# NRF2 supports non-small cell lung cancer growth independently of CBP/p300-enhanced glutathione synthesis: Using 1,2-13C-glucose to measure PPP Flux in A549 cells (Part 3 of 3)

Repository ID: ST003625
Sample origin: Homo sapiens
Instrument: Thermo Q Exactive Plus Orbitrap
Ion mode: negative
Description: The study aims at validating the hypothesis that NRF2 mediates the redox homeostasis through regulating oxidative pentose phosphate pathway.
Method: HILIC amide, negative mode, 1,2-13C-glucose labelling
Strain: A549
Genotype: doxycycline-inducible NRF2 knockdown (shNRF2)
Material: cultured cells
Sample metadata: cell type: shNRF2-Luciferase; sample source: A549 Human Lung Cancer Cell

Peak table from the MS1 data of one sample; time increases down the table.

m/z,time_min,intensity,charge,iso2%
172.957,4.11,6.0e5,-,-
105.018,4.11,5.0e5,-,-
217.003,4.11,3.8e5,-,-
196.994,4.11,3.7e5,-,-
61.017,4.12,4.5e6,-,-
102.055,4.12,3.8e6,1,-
203.017,4.12,2.9e6,1,3
283.264,4.12,7.7e5,1,-
119.034,4.12,6.3e5,-,-
73.028,4.12,4.5e5,-,-
141.070,4.12,4.2e5,-,-
260.075,4.12,4.2e5,-,-
116.927,4.12,3.6e5,-,-
135.970,4.12,3.6e5,-,-
223.020,4.12,1.4e6,1,-
75.007,4.12,1.1e6,-,-
220.007,4.12,7.8e5,-,-
61.987,4.12,7.5e5,-,-
116.933,4.12,7.0e5,-,-
83.024,4.12,3.7e5,-,-
235.981,4.12,3.3e5,-,-
114.935,4.12,1.5e6,-,-
293.049,4.12,1.4e6,1,7
123.901,4.12,7.1e5,-,-
117.018,4.12,4.6e5,-,-
149.045,4.13,2.3e6,-,-
217.033,4.13,2.3e6,1,4
309.023,4.13,9.6e5,1,-
150.048,4.13,7.9e5,-,-
94.979,4.13,3.9e5,-,-
151.051,4.13,3.6e5,-,-
307.065,4.13,3.2e5,-,-
152.055,4.13,3.1e5,-,-
87.008,4.13,3.0e5,-,-
142.019,4.13,2.6e6,-,-
218.991,4.13,5.3e5,-,-
305.023,4.13,4.4e5,-,-
239.077,4.13,3.7e5,-,-
215.014,4.13,3.4e5,-,-
231.048,4.13,3.4e5,-,-
209.004,4.14,4.7e5,-,-
141.010,4.14,4.3e5,-,-
140.963,4.14,3.4e5,-,-
233.007,4.14,1.0e6,-,-
306.981,4.14,5.4e5,-,-
167.020,4.14,5.3e5,-,-
200.032,4.14,4.8e5,-,-
141.011,4.14,4.1e5,-,-
61.017,4.15,4.5e6,-,-
404.958,4.15,5.1e5,-,-
61.017,4.16,4.1e6,-,-
116.071,4.16,3.1e6,-,-
61.017,4.16,4.3e6,-,-
322.955,4.16,1.9e6,1,17
91.030,4.16,1.7e6,-,-
436.946,4.16,8.4e5,1,-
128.958,4.16,4.3e6,1,-
240.952,4.16,2.2e6,1,17
420.933,4.16,1.7e6,1,20
534.883,4.16,1.3e6,1,40
646.876,4.16,1.0e6,1,36
518.909,4.16,8.0e5,-,-
422.891,4.16,7.8e5,1,-
338.969,4.16,7.3e5,-,-
435.951,4.16,4.9e5,-,-
239.997,4.16,2.9e5,-,-
436.906,4.17,3.5e6,1,28
324.914,4.17,9.3e5,1,17
132.945,4.17,5.5e5,-,-
139.975,4.17,5.3e5,-,-
241.217,4.17,3.6e5,-,-
226.936,4.17,3.6e5,-,-
114.055,4.17,3.7e6,-,-
548.899,4.17,2.6e6,1,33
632.861,4.17,5.4e5,-,-
616.887,4.17,4.1e5,-,-
520.868,4.17,3.2e5,-,-
128.958,4.18,4.0e6,-,-
434.948,4.18,3.8e6,-,-
532.925,4.18,1.5e6,-,-
158.994,4.18,1.5e6,-,-
159.991,4.18,7.1e5,-,-
630.902,4.18,5.9e5,-,-
144.978,4.18,4.0e5,-,-
130.957,4.18,3.2e5,-,-
238.994,4.18,3.2e6,-,-
245.043,4.18,1.7e6,-,-
224.978,4.18,9.3e5,-,-
247.050,4.18,5.6e5,-,-
516.951,4.18,4.6e5,-,-
73.028,4.18,4.2e5,-,-
534.923,4.18,3.9e5,-,-
406.917,4.18,3.3e5,-,-
249.056,4.18,3.0e5,-,-
61.017,4.19,4.5e6,-,-
140.961,4.19,4.6e5,-,-
418.974,4.19,8.2e5,-,-
157.055,4.19,3.7e5,-,-
63.961,4.19,3.3e5,-,-
502.936,4.19,3.0e5,-,-
385.970,4.20,3.9e5,-,-
401.944,4.20,3.9e5,-,-
89.023,4.20,3.4e6,-,-
191.973,4.20,2.6e6,-,-
221.030,4.20,5.3e5,-,-
287.993,4.20,4.3e5,-,-
282.006,4.21,2.6e6,1,9
179.037,4.21,6.8e5,-,-
236.000,4.21,3.5e5,-,-
115.030,4.21,3.4e5,-,-
336.991,4.21,3.2e5,-,-
91.030,4.21,2.0e6,-,-
385.990,4.21,7.6e5,-,-
195.033,4.21,5.4e5,-,-
109.011,4.21,5.4e5,-,-
270.983,4.21,3.1e5,-,-
444.148,4.21,3.0e5,-,-
210.938,4.21,3.0e5,-,-
89.023,4.21,3.6e6,-,-
64.969,4.21,3.5e6,-,-
124.006,4.21,3.0e6,-,-
194.963,4.21,1.9e6,-,-
424.132,4.21,1.8e6,1,-
370.016,4.21,1.4e6,-,-
420.118,4.21,1.3e6,-,-
422.125,4.21,8.7e5,-,-
246.047,4.21,7.6e5,-,-
220.026,4.21,6.4e5,-,-
366.071,4.21,5.9e5,-,-
65.957,4.21,4.4e5,-,-
471.147,4.21,4.2e5,-,-
240.012,4.21,3.9e5,-,-
61.987,4.21,2.9e5,-,-
119.016,4.22,1.9e6,-,-
321.017,4.22,1.2e6,-,-
192.989,4.22,8.2e5,-,-
131.949,4.22,6.0e5,-,-
452.019,4.22,5.4e5,-,-
307.002,4.22,4.4e5,-,-
343.981,4.22,3.9e5,-,-
63.961,4.22,3.2e6,-,-
403.020,4.22,1.4e6,-,-
258.003,4.22,1.2e6,-,-
306.981,4.22,1.0e6,-,-
145.964,4.22,8.7e5,-,-
261.053,4.22,6.5e5,-,-
369.996,4.22,5.9e5,-,-
272.019,4.23,4.5e6,1,-
436.025,4.23,4.1e6,-,-
320.997,4.23,2.7e6,1,-
403.000,4.23,2.6e6,1,-
518.028,4.23,2.6e6,-,-
340.006,4.23,2.2e6,-,-
422.009,4.23,1.9e6,-,-
388.985,4.23,1.1e6,-,-
504.012,4.23,1.1e6,-,-
90.045,4.23,1.0e6,-,-
470.988,4.23,7.3e5,-,-
586.015,4.23,5.3e5,-,-
141.068,4.23,2.4e6,-,-
219.042,4.23,2.2e6,-,-
485.003,4.23,1.5e6,-,-
600.031,4.23,1.3e6,-,-
383.048,4.23,9.0e5,-,-
131.053,4.23,7.9e5,-,-
649.010,4.23,7.1e5,-,-
682.034,4.23,6.3e5,-,-
547.055,4.23,4.9e5,-,-
299.036,4.23,4.4e5,-,-
128.034,4.23,4.2e5,-,-
301.045,4.23,4.0e5,-,-
629.058,4.23,3.4e5,-,-
634.994,4.23,3.2e5,-,-
217.032,4.24,1.7e6,-,-
194.988,4.24,1.5e6,-,-
567.006,4.24,1.4e6,-,-
246.059,4.24,8.2e5,-,-
465.052,4.24,5.5e5,-,-
198.038,4.24,2.0e6,-,-
362.045,4.24,8.3e5,-,-
508.985,4.24,5.9e5,-,-
171.027,4.24,5.4e5,-,-
484.040,4.25,4.6e6,-,-
648.047,4.25,2.4e6,1,-
241.080,4.25,2.1e6,-,-
609.086,4.25,1.7e6,-,-
238.031,4.25,1.6e6,-,-
730.049,4.25,1.2e6,-,-
141.004,4.25,9.6e5,-,-
444.047,4.25,7.7e5,-,-
487.090,4.25,6.8e5,-,-
405.087,4.25,6.6e5,-,-
223.031,4.25,6.1e5,-,-
526.051,4.25,5.9e5,-,-
344.979,4.25,5.6e5,-,-
323.084,4.25,5.3e5,-,-
79.450,4.25,5.2e5,-,-
222.914,4.25,5.1e5,-,-
513.067,4.25,4.8e5,-,-
320.034,4.25,4.6e6,-,-
